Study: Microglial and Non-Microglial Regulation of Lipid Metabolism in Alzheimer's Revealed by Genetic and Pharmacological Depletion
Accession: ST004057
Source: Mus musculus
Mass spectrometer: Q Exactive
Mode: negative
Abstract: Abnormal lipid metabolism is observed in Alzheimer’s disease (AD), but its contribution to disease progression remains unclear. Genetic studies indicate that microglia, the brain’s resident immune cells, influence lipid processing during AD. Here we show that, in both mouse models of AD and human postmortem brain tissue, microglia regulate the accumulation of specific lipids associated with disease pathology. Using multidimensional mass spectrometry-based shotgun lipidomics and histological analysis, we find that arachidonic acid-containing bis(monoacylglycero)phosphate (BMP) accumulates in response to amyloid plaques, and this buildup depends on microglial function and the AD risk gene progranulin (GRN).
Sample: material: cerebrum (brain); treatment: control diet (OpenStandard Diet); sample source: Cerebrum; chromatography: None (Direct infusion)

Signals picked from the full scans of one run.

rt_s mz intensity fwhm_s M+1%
7 603.270 1.8e4 4 -
7 836.616 1.9e4 5 -
8 724.264 1.9e4 4 -
8 821.563 1.9e4 4 -
8 658.442 1.9e4 3 -
8 747.977 2.2e4 10 -
8 792.527 2.1e4 5 -
8 700.497 1.6e4 5 -
8 851.524 1.6e4 4 -
8 620.863 1.5e4 4 -
9 786.928 2.1e4 6 -
9 819.488 1.6e4 6 -
9 702.945 2.1e4 5 -
9 752.942 2.0e4 5 -
10 789.525 2.0e4 10 -
10 892.531 1.7e4 4 -
11 731.520 2.0e4 12 -
11 656.940 1.8e4 5 -
12 594.238 2.1e4 6 -
13 643.552 1.8e4 9 -
13 908.940 1.8e4 4 -
13 911.555 2.1e4 9 -
14 712.438 2.0e4 5 -
14 771.529 1.8e4 9 -
15 717.505 1.9e4 8 -
15 921.926 1.8e4 8 -
15 838.936 1.4e4 5 -
16 556.964 2.1e4 6 -
16 798.533 2.0e4 3 -
16 570.947 1.8e4 5 -
16 812.577 1.6e4 3 -
16 888.932 1.6e4 7 -
16 580.278 2.1e4 23 -
16 892.642 1.9e4 7 -
16 780.947 1.9e4 8 -
16 748.401 1.6e4 5 -
16 877.623 1.5e4 4 -
17 641.423 2.1e4 6 -
17 686.950 2.1e4 3 -
17 624.297 2.0e4 5 -
